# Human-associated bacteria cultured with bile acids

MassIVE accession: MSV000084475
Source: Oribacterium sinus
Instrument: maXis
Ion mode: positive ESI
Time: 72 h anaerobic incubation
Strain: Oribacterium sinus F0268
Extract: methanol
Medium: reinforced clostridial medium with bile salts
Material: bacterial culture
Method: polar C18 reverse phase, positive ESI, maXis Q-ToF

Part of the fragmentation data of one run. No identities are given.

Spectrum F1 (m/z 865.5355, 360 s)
Top [> 50 %] | 473.2424
High [20–50 %] | 80.9499 437.2631 475.2377
Mid [5–20 %] | 438.2679 473.1721 474.2535
Low [≤ 5 %] | 123.1163 419.2621 433.3058 548.2595 604.3202 737.0099 823.5256

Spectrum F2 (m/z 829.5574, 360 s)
Top [> 50 %] | 437.2631
Mid [5–20 %] | 184.0715 415.2792 437.1951 438.2713
Low [≤ 5 %] | 245.1072 416.2960 435.2496 439.2787 455.2757 495.2232 757.5180

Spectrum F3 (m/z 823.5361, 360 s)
Top [> 50 %] | 437.2661 823.5435
High [20–50 %] | 415.2752 431.2560 432.2597 435.2485 449.2574
Mid [5–20 %] | 416.2882 427.3224 433.2866 467.2656 566.6385 628.3863 686.1326

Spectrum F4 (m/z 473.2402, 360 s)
Top [> 50 %] | 80.9490 415.2784 437.2698
High [20–50 %] | 82.9456 416.2894 431.2482 433.2930 438.2618 449.2605
Mid [5–20 %] | 176.9855 357.2763 395.2265 432.2495 467.2594

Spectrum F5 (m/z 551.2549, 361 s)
Top [> 50 %] | 437.2636
High [20–50 %] | 438.2675
Mid [5–20 %] | 137.0277 260.0445 414.2503 415.2873 433.3005 442.1724 449.2538 455.2659 467.2828 505.2621 506.2481 511.0314

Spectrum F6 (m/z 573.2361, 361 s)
Top [> 50 %] | 437.2607
Mid [5–20 %] | 84.0819 95.0882 105.0342 140.0650 179.9967 211.1473 343.9856 415.3073 432.2604 438.2732 439.2688 505.2442 527.1512

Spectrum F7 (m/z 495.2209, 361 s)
Top [> 50 %] | 437.2649
Mid [5–20 %] | 384.2049 408.1801 438.2616 441.7505 467.2615 479.2859 493.0679 495.2187
Low [≤ 5 %] | 82.9447 238.9379 302.8665 398.2494 415.1906

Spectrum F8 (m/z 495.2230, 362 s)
Top [> 50 %] | 437.2643
Mid [5–20 %] | 90.9772 169.0991 188.0308 252.1373 359.2831 415.2781 434.2560 438.1679 438.2703 449.2596 495.2248
Low [≤ 5 %] | 160.0760 385.1506

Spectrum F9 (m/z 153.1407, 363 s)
Top [> 50 %] | 153.1391
High [20–50 %] | 111.0975
Mid [5–20 %] | 79.0488 98.0852 110.0660 112.1007 123.0994 134.0800

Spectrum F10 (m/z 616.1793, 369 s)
Top [> 50 %] | 557.1629 616.1772
High [20–50 %] | 274.9379 328.9435 331.9561 393.9720 413.9722 415.2862 457.9909 478.0070 519.1464 540.0067 558.0447 560.1458

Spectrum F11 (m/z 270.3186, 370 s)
Top [> 50 %] | 270.3149
High [20–50 %] | 186.2226
Mid [5–20 %] | 100.0780 105.0772 130.0755 135.1142 171.1122 184.2013 186.9218 192.0336 226.0938 254.2409
Low [≤ 5 %] | 80.9486

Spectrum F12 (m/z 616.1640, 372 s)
Top [> 50 %] | 540.0083 557.1554
High [20–50 %] | 90.9753 186.0767 190.0551 203.0122 216.9222 243.9457 294.9411 354.9291 393.9666 395.1288 415.9683 424.8386

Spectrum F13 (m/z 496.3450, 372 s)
Top [> 50 %] | 184.0732
High [20–50 %] | 158.9644
Mid [5–20 %] | 83.0590 86.0924 90.9752 128.9527 164.9197 181.0225 226.9483 267.1272 310.8371 313.2750 412.1399 496.3440

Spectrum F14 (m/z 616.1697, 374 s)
Top [> 50 %] | 557.1678 616.1779
High [20–50 %] | 540.0125
Mid [5–20 %] | 171.0774 174.0154 176.9895 227.9922 307.0152 395.0110 455.9976 542.1627 558.1584 601.1555 614.0930

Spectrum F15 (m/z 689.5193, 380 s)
Top [> 50 %] | 689.5143
High [20–50 %] | 226.9519
Mid [5–20 %] | 80.9376 147.0016 174.9535 218.9138 256.9600 300.8915 352.7976 352.9010 355.2919 356.0780 372.2153 375.2067

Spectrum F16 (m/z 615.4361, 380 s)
Top [> 50 %] | 557.1650 558.1584 615.4376
High [20–50 %] | 158.9624 185.1677 200.9462 220.9570 226.9502 322.1366 355.2403 375.1366 407.1754 471.0659 498.1514

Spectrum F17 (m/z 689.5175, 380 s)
Top [> 50 %] | 689.5206
Mid [5–20 %] | 216.9274 222.0799 226.9541 241.0317 352.8060 352.9025 425.8927 659.4869
Low [≤ 5 %] | 128.9513 146.9653 166.9381 265.1773 513.0916

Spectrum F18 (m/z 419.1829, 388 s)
Top [> 50 %] | 419.1884
High [20–50 %] | 146.9813 321.1408
Mid [5–20 %] | 85.0991 133.0642 162.9095 164.9268 184.0717 184.8881 203.0435 209.0774 337.2605 380.3117 397.6764

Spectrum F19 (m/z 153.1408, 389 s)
Top [> 50 %] | 153.1395
Mid [5–20 %] | 96.0808 97.0810 98.0880
Low [≤ 5 %] | 80.0514 111.0880

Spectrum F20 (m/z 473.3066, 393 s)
Top [> 50 %] | 473.3094
High [20–50 %] | 200.9518
Mid [5–20 %] | 80.9496 83.0604 108.0895 135.0035 183.1329 184.8854 218.0068 227.1885 286.0974 362.2790 415.3124 470.3054

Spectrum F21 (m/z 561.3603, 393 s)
Top [> 50 %] | 561.3636
Mid [5–20 %] | 123.1199 146.0159 148.9532 240.9200 264.8756 266.1723 291.1574 338.8693 355.9201 437.2086 495.2267 518.1909 559.4412

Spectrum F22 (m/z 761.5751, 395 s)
Top [> 50 %] | 184.0718 761.5718
High [20–50 %] | 226.9520
Mid [5–20 %] | 83.0603 237.1044 286.0970 316.1862 344.1921 352.8065 420.8779 524.3716 691.0074 704.1266 759.6007

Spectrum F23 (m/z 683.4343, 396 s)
Top [> 50 %] | 683.4295
Mid [5–20 %] | 204.0658 226.9525 287.0292 350.9716 480.2824 546.3416 596.4559 609.3301 656.1667
Low [≤ 5 %] | 507.2329 578.1470 679.4797 680.4358

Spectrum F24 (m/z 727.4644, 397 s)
Top [> 50 %] | 727.4605
Mid [5–20 %] | 158.9630 200.9559 202.9068 216.9456 252.8769 253.8785 318.8687 415.2028 420.9103 486.2180 575.0161 627.5286 683.8400

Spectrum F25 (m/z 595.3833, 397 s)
Top [> 50 %] | 595.3810
High [20–50 %] | 252.8787
Mid [5–20 %] | 200.9565
Low [≤ 5 %] | 168.0620 169.0864 184.8893 286.8215 348.8275 358.8401 440.8764 469.2488 482.7331 531.2443 593.4154

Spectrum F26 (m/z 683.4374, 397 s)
Top [> 50 %] | 683.4351
Mid [5–20 %] | 80.9502 86.1000 131.0850 150.9823 158.9629 163.0751 345.2375 377.2524 388.8209 421.3343 481.2153 597.3307 638.1682

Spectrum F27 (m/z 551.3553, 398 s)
Top [> 50 %] | 551.3536
Mid [5–20 %] | 90.9760 240.0046 345.2352 451.2846
Low [≤ 5 %] | 184.8860 224.0657 240.9174 264.2624 280.2624 313.2686 419.8944 532.4984 533.3514

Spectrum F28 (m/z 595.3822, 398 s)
Top [> 50 %] | 595.3829
Mid [5–20 %] | 128.9536 140.0692 158.9655 232.0896 246.9377 252.8783 256.0191 336.9272 350.1274 354.3043 376.9465 420.9107 516.2748

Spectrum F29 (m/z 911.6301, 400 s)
Top [> 50 %] | 911.6259
High [20–50 %] | 90.9766 200.9516
Mid [5–20 %] | 132.9764 226.9493 258.9177 282.2892 500.8233 560.9169 576.7525 623.1976 646.9427 794.5952 867.0770

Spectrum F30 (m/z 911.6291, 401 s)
Top [> 50 %] | 911.6240
High [20–50 %] | 265.9914 336.9247 794.6060
Mid [5–20 %] | 96.9213 106.9676 185.9782 200.9501 270.9796 455.2157 576.2766 640.5912 854.7189 909.6256

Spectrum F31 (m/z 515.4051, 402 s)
Top [> 50 %] | 83.0610
Mid [5–20 %] | 184.8859 256.2816 455.3323
Low [≤ 5 %] | 84.0667 123.1139 128.9555 135.0952 184.0614 224.8805 263.8628 269.2668 273.1770 513.3976

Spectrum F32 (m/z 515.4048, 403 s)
Top [> 50 %] | 83.0604
Mid [5–20 %] | 84.0596 455.3322
Low [≤ 5 %] | 200.9546 242.8684 256.2487 275.2799 294.0766 325.1849 327.1220 352.8671 512.3076 513.4100 513.5032

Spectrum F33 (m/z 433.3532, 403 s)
Top [> 50 %] | 90.9763 158.9641
Mid [5–20 %] | 128.9518 157.9623 182.8945 184.8879 199.9935 226.9512 252.8776 297.2376 329.2104 393.2000 430.3210 431.2857

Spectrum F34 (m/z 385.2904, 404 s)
Top [> 50 %] | 385.2912
High [20–50 %] | 184.8890
Mid [5–20 %] | 110.1010 127.0882 176.0687 252.8817 322.3073 325.1413 383.2751
Low [≤ 5 %] | 80.9509 289.0911

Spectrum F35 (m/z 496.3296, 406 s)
Top [> 50 %] | 90.9761 158.9654 226.9503 496.3314
Mid [5–20 %] | 128.9520 172.9865 245.8393 252.8672 290.9652 298.1129 420.2920 421.3205 437.1503 493.3543

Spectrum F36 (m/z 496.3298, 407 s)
Top [> 50 %] | 158.9641 226.9521 496.3250
High [20–50 %] | 90.9756
Mid [5–20 %] | 83.0594 163.0719 182.1510 209.1540 223.1237 329.6929 344.2165 433.2046 453.2684 493.2126

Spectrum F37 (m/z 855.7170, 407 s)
Top [> 50 %] | 794.6002 853.6717
Mid [5–20 %] | 184.0715 226.9515 310.9287 377.2509 378.9123 446.8993 582.8771 670.6110 671.6198 795.6010 796.6174 853.5984

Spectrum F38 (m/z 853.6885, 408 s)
Top [> 50 %] | 670.6075 794.6026
High [20–50 %] | 86.0973 378.9156 671.6149 795.5991 853.6772
Mid [5–20 %] | 90.9775 184.0721 226.9513 310.9284 446.9038 672.6102 796.6093

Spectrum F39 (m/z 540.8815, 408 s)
Top [> 50 %] | 200.9520
Mid [5–20 %] | 140.0686 226.8785 226.9523 264.2754 336.9281 469.3243
Low [≤ 5 %] | 171.0815 215.1498 281.3052 283.2983 284.2650 443.2603 538.0621

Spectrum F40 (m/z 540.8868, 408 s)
Top [> 50 %] | 200.9534
High [20–50 %] | 336.9238
Mid [5–20 %] | 85.1025 95.0890 158.9615 226.9454 256.2632 264.2745 264.3066 265.2751 292.8605 312.2862 339.2144 404.9057

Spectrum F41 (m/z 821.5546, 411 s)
Top [> 50 %] | 184.0739
High [20–50 %] | 821.5575
Mid [5–20 %] | 158.9648 185.0763 226.9529 640.5989 641.6122 764.5964
Low [≤ 5 %] | 227.9533 294.9413 310.8369 431.2896 500.1555 769.5728

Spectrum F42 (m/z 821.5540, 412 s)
Top [> 50 %] | 184.0728 821.5544
High [20–50 %] | 764.5977
Mid [5–20 %] | 128.9571 135.1212 158.9659 186.0755 226.9578 352.9179 420.8806 453.7432 638.8406 640.5999 691.1211

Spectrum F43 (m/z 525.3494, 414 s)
Top [> 50 %] | 525.3511
High [20–50 %] | 252.8785
Mid [5–20 %] | 128.9514 184.0755 210.0664 260.0305 275.1210 311.2762 319.0489 320.8279 320.8607 342.7674 386.9796 522.6108

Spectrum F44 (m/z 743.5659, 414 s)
Top [> 50 %] | 184.0741 200.9517 743.5638
High [20–50 %] | 336.9260
Mid [5–20 %] | 128.9524 158.9641 218.9638 226.9521 268.9395 294.8915 337.9294 404.9150 472.8925 498.2936

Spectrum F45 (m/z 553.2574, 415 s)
Top [> 50 %] | 553.2562
Mid [5–20 %] | 158.9675 550.6353 551.6345
Low [≤ 5 %] | 186.9133 216.9230 226.9505 228.0466 249.1834 284.8466 419.1865 437.2365 455.2664 471.4244

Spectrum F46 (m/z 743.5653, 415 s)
Top [> 50 %] | 743.5621
High [20–50 %] | 200.9533 336.9277
Mid [5–20 %] | 90.9809 128.9537 184.0752 201.9567 226.9478 302.2209 309.0896 404.8388 404.9124 425.2872 472.9006

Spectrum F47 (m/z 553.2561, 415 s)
Top [> 50 %] | 553.2569
High [20–50 %] | 550.6284
Mid [5–20 %] | 90.9756 128.9500 419.1860 420.1934 437.2621 551.6295
Low [≤ 5 %] | 109.0982 184.8927 215.0351 226.9548 405.1309 533.3161

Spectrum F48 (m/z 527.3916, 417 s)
Top [> 50 %] | 527.3924
Mid [5–20 %] | 184.8868
Low [≤ 5 %] | 80.9490 90.9752 158.9586 159.9657 189.0142 252.8827 283.2595 288.1219 320.8626 457.3013 525.2964 525.3606

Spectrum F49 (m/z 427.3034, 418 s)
Top [> 50 %] | 90.9768 427.3027
High [20–50 %] | 425.2895
Mid [5–20 %] | 158.9631 169.0325 176.1451 184.8937 226.9496 235.0919 311.2995
Low [≤ 5 %] | 121.1012 287.0833 408.2590 411.3118

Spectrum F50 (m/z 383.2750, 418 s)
Top [> 50 %] | 383.2730
Mid [5–20 %] | 80.9490 120.9914 151.1422 177.0156 197.0590 247.0192 254.1863 282.2919 317.2183 319.2536 351.1592 381.2392 381.2893
